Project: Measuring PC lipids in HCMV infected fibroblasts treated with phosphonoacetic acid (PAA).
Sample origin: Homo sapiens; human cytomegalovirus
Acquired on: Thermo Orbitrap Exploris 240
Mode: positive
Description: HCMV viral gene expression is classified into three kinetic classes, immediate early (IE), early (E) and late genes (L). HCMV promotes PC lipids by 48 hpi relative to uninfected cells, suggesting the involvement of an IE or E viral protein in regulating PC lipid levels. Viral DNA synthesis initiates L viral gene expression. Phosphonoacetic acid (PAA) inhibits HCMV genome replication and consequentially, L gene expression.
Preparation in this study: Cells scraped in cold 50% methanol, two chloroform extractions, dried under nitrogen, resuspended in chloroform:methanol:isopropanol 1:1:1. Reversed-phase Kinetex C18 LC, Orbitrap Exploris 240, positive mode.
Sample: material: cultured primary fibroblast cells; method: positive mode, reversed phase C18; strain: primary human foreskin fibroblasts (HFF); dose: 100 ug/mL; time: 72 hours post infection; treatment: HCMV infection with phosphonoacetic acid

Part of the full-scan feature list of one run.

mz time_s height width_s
457.4363 333 1.9e5 33
283.2631 334 3.0e5 14
303.2252 334 1.7e5 23
306.2767 335 6.2e5 31
257.1875 335 1.6e5 9
439.4623 336 4.1e5 5
483.3468 336 1.9e5 23
311.2944 337 2.4e5 10
360.3473 338 6.2e5 6
282.2215 338 2.3e5 20
359.3156 339 8.2e5 5
310.3105 339 2.2e5 11
200.2009 340 4.4e5 90
296.2946 340 4.0e5 4
696.5539 340 3.3e5 11
546.4148 340 3.1e5 5
444.4044 342 3.2e5 11
394.3465 343 3.1e5 9
422.3263 344 4.0e5 16
430.3891 345 5.1e5 27
784.5775 345 3.1e5 5
481.3982 346 5.7e5 24
907.5748 346 3.8e5 5
212.2009 348 4.2e5 39
532.3992 348 3.6e5 10
748.5485 349 7.7e5 9
507.3871 349 7.1e5 16
592.4569 349 4.5e5 21
564.4256 349 3.6e5 21
472.4361 350 5.6e5 23
686.2004 350 2.3e5 5
436.3419 351 6.9e5 21
546.4148 351 3.8e5 21
550.4101 351 3.5e5 25
491.3923 352 2.7e5 18
431.2376 355 5.4e5 27
783.5743 355 4.4e5 23
532.4355 355 4.1e5 13
281.0509 355 3.5e5 4
425.4462 355 3.2e5 8
774.5641 356 2.8e5 28
776.2322 358 5.9e5 4
216.1958 358 3.6e5 14
520.3995 358 2.4e5 19
458.4203 359 4.9e5 20
549.2407 359 4.9e5 10
532.3995 359 4.4e5 11
562.4015 359 3.3e5 15
312.3260 360 6.6e5 23
490.3158 360 5.1e5 10
578.4408 360 4.5e5 27
422.3267 360 4.5e5 9
310.2312 360 3.9e5 12
336.2895 361 3.9e5 6
544.4360 361 2.8e5 11
202.1802 361 2.6e5 22
313.3295 361 2.5e5 9
319.2630 362 4.0e5 5
506.3394 362 2.3e5 16
606.4491 364 3.7e5 9
548.3860 364 2.7e5 15
360.3236 365 5.4e5 6
750.6001 365 4.5e5 4
321.3152 365 4.2e5 6
832.2407 365 2.8e5 14
556.2549 365 2.8e5 14
558.4725 365 2.5e5 8
607.4528 365 2.4e5 8
834.2394 365 1.5e5 37
1082.6932 366 6.1e5 5
439.4620 366 3.2e5 15
673.5273 368 8.0e5 7
226.2166 368 1.9e5 6
441.2975 368 1.4e5 19
367.2632 368 2.3e5 17
430.9135 368 2.3e5 20
332.3311 368 2.1e5 30
798.5615 368 1.6e5 12
468.4967 368 1.2e5 14
720.5179 368 1.2e5 12
812.5429 369 4.4e5 8
764.5434 369 4.3e5 8
747.5164 369 2.8e5 6
279.0932 369 1.3e5 11
371.1013 370 7.4e5 6
355.0698 370 6.3e5 6
577.4207 370 5.6e5 15
719.5694 370 5.2e5 7
769.4990 370 3.7e5 9
791.4814 370 2.0e5 7
373.0980 370 1.9e5 5
934.6395 371 5.2e5 6
687.5591 371 2.2e5 4
454.4809 371 1.1e5 10
661.5275 372 2.3e5 6
423.3257 373 3.0e5 19
1001.4721 373 2.3e5 5
922.6521 373 2.0e5 4
507.4237 373 1.8e5 10
521.4393 373 1.4e5 13
831.4993 374 6.6e5 6
865.4963 374 6.1e5 7
549.4874 374 5.8e5 5
850.2509 374 5.1e5 4
853.4812 374 2.9e5 5
859.4867 374 2.1e5 4
385.2737 374 1.9e5 5
304.2999 374 1.3e5 14
691.5386 374 9.5e4 6
821.5312 375 7.0e5 6
1040.6725 375 3.7e5 5
317.2410 375 2.3e5 31
684.4554 375 1.9e5 8
337.2737 375 1.5e5 7
790.5592 376 6.9e5 9
795.5145 376 5.1e5 7
809.5175 376 3.8e5 6
520.4358 376 3.5e5 18
816.5743 376 3.4e5 5
1062.6546 376 3.2e5 4
453.4779 376 3.2e5 17
664.4911 376 3.1e5 8
698.4716 376 2.9e5 8
773.5320 376 2.0e5 8
762.5638 376 2.0e5 5
642.4079 376 1.8e5 13
518.3834 376 1.1e5 10
517.4465 376 9.9e4 10
560.8710 376 8.2e4 8
419.3156 377 6.1e5 13
625.3816 377 4.5e5 7
467.4934 377 4.5e5 14
506.4200 377 3.3e5 30
817.4970 377 2.7e5 8
1181.7519 377 2.5e5 5
841.4972 377 1.3e5 5
274.2741 377 9.4e4 13
814.5594 378 5.1e5 10
717.5539 378 3.6e5 6
778.5591 378 1.8e5 7
716.2291 378 1.7e5 4
566.4174 378 1.5e5 4
230.2114 378 1.2e5 20
783.5136 378 9.7e4 7
835.5332 379 6.5e5 7
879.4967 379 6.2e5 5
1170.7432 379 3.9e5 5
804.6113 379 2.1e5 13
1015.4710 379 1.9e5 8
900.5592 380 4.2e5 6
905.5141 380 2.9e5 6
687.5437 380 1.6e5 9
1172.7522 380 1.4e5 4
420.3190 380 1.3e5 14
665.4945 380 1.3e5 8
873.4872 380 1.2e5 6
490.2320 381 5.6e5 5
599.5032 381 5.6e5 6
903.4966 381 4.3e5 5
219.1744 381 2.5e5 45
303.2252 381 1.6e5 18
746.5335 381 1.4e5 16
536.2196 382 6.7e5 4
1062.6339 382 6.4e5 4
859.5322 382 5.2e5 5
463.4258 382 3.5e5 13
1182.6333 382 3.3e5 5
761.2206 382 1.7e5 22
624.2358 382 1.6e5 21
424.3292 382 1.1e5 5
699.2557 382 9.6e4 13
771.5145 383 6.4e5 6
749.5314 383 5.6e5 5
821.5297 383 4.5e5 9
833.5005 383 3.3e5 7
793.4968 383 2.9e5 6
313.2738 383 2.3e5 10
850.6532 383 1.5e5 6
953.5136 383 1.2e5 5
712.4862 384 7.4e5 13
816.5743 384 4.5e5 10
256.0461 384 1.8e5 40
550.5304 384 1.2e5 9
926.5751 385 6.4e5 6
845.5299 385 3.5e5 10
761.5883 385 1.6e5 24
722.5305 385 1.6e5 18
618.4645 385 1.6e5 13
800.5798 385 1.4e5 13
962.6348 386 7.7e5 6
840.5755 386 6.0e5 8
923.5023 386 3.4e5 6
1065.4872 386 3.0e5 5
364.3211 386 2.8e5 4
986.6692 386 2.7e5 6
347.2943 386 2.6e5 5
944.6216 386 2.5e5 4
1004.6811 386 2.4e5 5
764.5434 386 1.7e5 6
340.3573 387 4.5e5 10
823.5435 387 1.6e5 4
604.4483 387 1.1e5 10
734.4966 388 5.6e5 16
862.6532 388 3.9e5 6
421.3648 388 2.2e5 4
724.4885 388 2.1e5 12
955.4863 388 1.8e5 6
876.6687 389 7.6e5 6
690.5065 389 7.0e5 13
836.4629 389 6.5e5 8
813.5026 389 4.5e5 4
757.5372 389 4.4e5 10
748.5487 389 4.0e5 15
848.6380 389 3.7e5 4
738.5643 389 3.6e5 7
834.6214 389 3.6e5 6
608.4646 389 3.0e5 10
833.2412 389 2.7e5 21
716.4624 389 2.4e5 5
756.4787 389 2.1e5 19
835.4858 389 1.1e5 4
634.4805 390 7.4e5 10
1026.6930 390 5.4e5 5
1048.6759 390 4.9e5 5
811.5327 390 3.6e5 3
551.5033 390 3.4e5 4
866.5764 390 2.4e5 6
871.5310 390 1.7e5 4
828.5594 391 4.7e5 4
859.5157 391 4.4e5 5
708.5545 391 2.4e5 6
257.1875 391 2.1e5 40
753.5257 391 1.7e5 7
453.4780 391 9.6e4 6
613.5186 391 7.9e4 6
662.4753 392 5.4e5 6
921.6983 392 3.3e5 4
1020.5811 392 2.9e5 4
963.7453 392 2.8e5 4
842.5893 392 2.5e5 9
684.4572 392 1.9e5 6
935.7142 392 1.5e5 4
895.5298 392 1.5e5 6
761.5158 392 1.4e5 16
785.5136 392 1.3e5 6
926.2685 393 4.1e5 4
808.5128 393 4.0e5 10
925.2705 393 3.6e5 4
924.2701 393 3.3e5 5
900.5807 393 3.2e5 5
677.5595 393 8.1e5 8
431.3519 393 3.2e5 4
1277.7712 393 2.7e5 4
890.5750 393 2.4e5 9
830.4937 393 1.9e5 9
699.5410 393 1.6e5 4
711.5407 394 8.1e5 8
601.5190 394 3.1e5 14
830.5907 394 1.5e5 4
802.5950 394 1.2e5 14
818.5904 395 7.6e5 6
883.5307 395 6.5e5 6
823.5463 395 5.1e5 6
506.4563 395 4.0e5 5
741.5513 395 3.2e5 9
875.5015 395 2.8e5 4
938.6690 395 2.7e5 5
469.3650 395 2.3e5 4
801.5636 395 2.2e5 5
650.5719 395 2.2e5 6
1017.4871 395 2.1e5 4
897.4862 395 1.9e5 5
834.5263 395 1.8e5 11
238.2529 395 1.7e5 7
365.3051 395 1.7e5 7
520.4721 395 1.6e5 4
902.6844 396 2.3e5 4
896.6220 396 2.2e5 5
791.5627 396 8.8e4 6
862.4790 397 7.5e5 11
563.4668 397 5.7e5 6
602.5220 397 2.3e5 11
710.4729 397 2.3e5 9
916.5894 397 1.6e5 6
748.5140 397 1.6e5 7
782.4963 397 1.4e5 15
998.4542 397 1.4e5 6
708.5341 397 1.4e5 9
688.4908 398 8.2e5 7
738.5486 398 7.5e5 4
716.5656 398 4.2e5 4
226.2166 398 1.8e5 27
794.4946 398 1.5e5 6
221.1173 398 1.1e5 9
277.1797 398 1.1e5 30
712.4907 399 3.4e5 6
214.2166 399 2.1e5 24
772.5492 399 1.9e5 7
811.4820 399 1.6e5 10
458.4205 399 1.3e5 9
562.4020 399 1.2e5 5
742.4780 400 3.9e5 12
559.5171 400 3.8e5 7
886.6223 400 3.1e5 4
790.2484 400 2.6e5 4
848.5179 400 9.1e4 10
779.5414 401 6.5e5 10
901.5180 401 4.7e5 6
922.6380 401 3.0e5 5
581.5727 401 2.8e5 6
1043.5040 401 2.7e5 5
950.6706 401 2.5e5 4
226.2529 401 2.5e5 4
652.6351 401 2.2e5 7
964.6852 402 4.2e5 5
1235.8001 402 2.9e5 6
928.5906 403 7.0e5 5
771.5140 403 5.8e5 4
889.4989 403 2.2e5 6
447.3467 403 2.0e5 14
946.6374 404 4.4e5 5
786.5280 404 3.0e5 7
674.4136 404 2.7e5 7
751.5643 404 2.7e5 8
988.6847 405 6.2e5 5
721.5847 405 5.1e5 7
765.5782 405 2.2e5 29
888.4944 406 6.5e5 21
801.6926 406 5.5e5 4
768.4934 406 4.5e5 16
688.4301 406 3.7e5 7
926.5216 406 3.1e5 7
784.5837 406 2.9e5 7
1433.1076 407 6.6e5 7
760.5855 407 4.4e5 6
739.5372 407 4.1e5 9
237.1638 407 3.4e5 16
855.5147 408 5.3e5 9
774.5755 409 5.3e5 11
1145.8317 409 4.9e5 4
1261.8163 409 4.6e5 4
665.5295 409 3.4e5 10
564.4250 409 2.5e5 9
764.5327 410 7.8e5 7
823.5267 410 5.0e5 7
787.5275 410 3.6e5 8
762.5034 410 3.4e5 11
664.4905 411 5.4e5 4
794.0450 411 3.6e5 4
877.5049 412 4.5e5 10
664.5270 413 4.9e5 8
806.4918 413 4.0e5 6
997.5067 413 3.5e5 4
854.5700 413 2.9e5 9
859.5293 414 4.0e5 8
491.4569 414 3.5e5 7
769.4968 414 3.1e5 6
532.4697 415 3.5e5 4
808.5108 415 3.3e5 6
367.3763 415 3.2e5 10
261.1483 415 2.6e5 10
802.5354 416 5.7e5 12
586.5041 416 2.9e5 7
727.0379 416 2.6e5 7
766.5957 417 7.7e5 8
714.5071 417 6.7e5 8
636.4958 417 5.1e5 10
662.5117 417 3.1e5 11
685.2048 417 2.6e5 9
751.5726 417 6.3e5 7
834.5250 417 5.9e5 11
832.5093 417 3.4e5 4
427.4145 418 2.7e5 4
831.5727 419 5.5e5 6
1194.8181 420 7.7e5 6
495.4138 420 2.3e5 7
750.5604 421 6.7e5 26
212.2009 421 3.9e5 8
225.1961 422 7.0e5 4
830.5691 423 7.3e5 9
500.2769 425 7.0e5 6
839.5135 425 6.4e5 14
296.2154 427 6.3e5 110
632.4181 428 8.2e5 4
913.5774 431 7.2e5 4
1570.0935 432 6.9e5 9
758.2216 433 7.1e5 17
1564.1319 433 5.8e5 11
237.1638 434 5.1e5 12
1523.0915 434 4.7e5 7
254.2842 435 8.2e5 4
834.5237 435 7.7e5 17
1524.0991 435 7.5e5 6
225.1962 435 5.6e5 22
867.6583 435 4.3e5 6
860.5409 435 4.2e5 12
804.4936 436 5.1e5 9
705.5617 436 5.1e5 17
1546.0925 436 4.4e5 9
940.5252 436 3.7e5 6
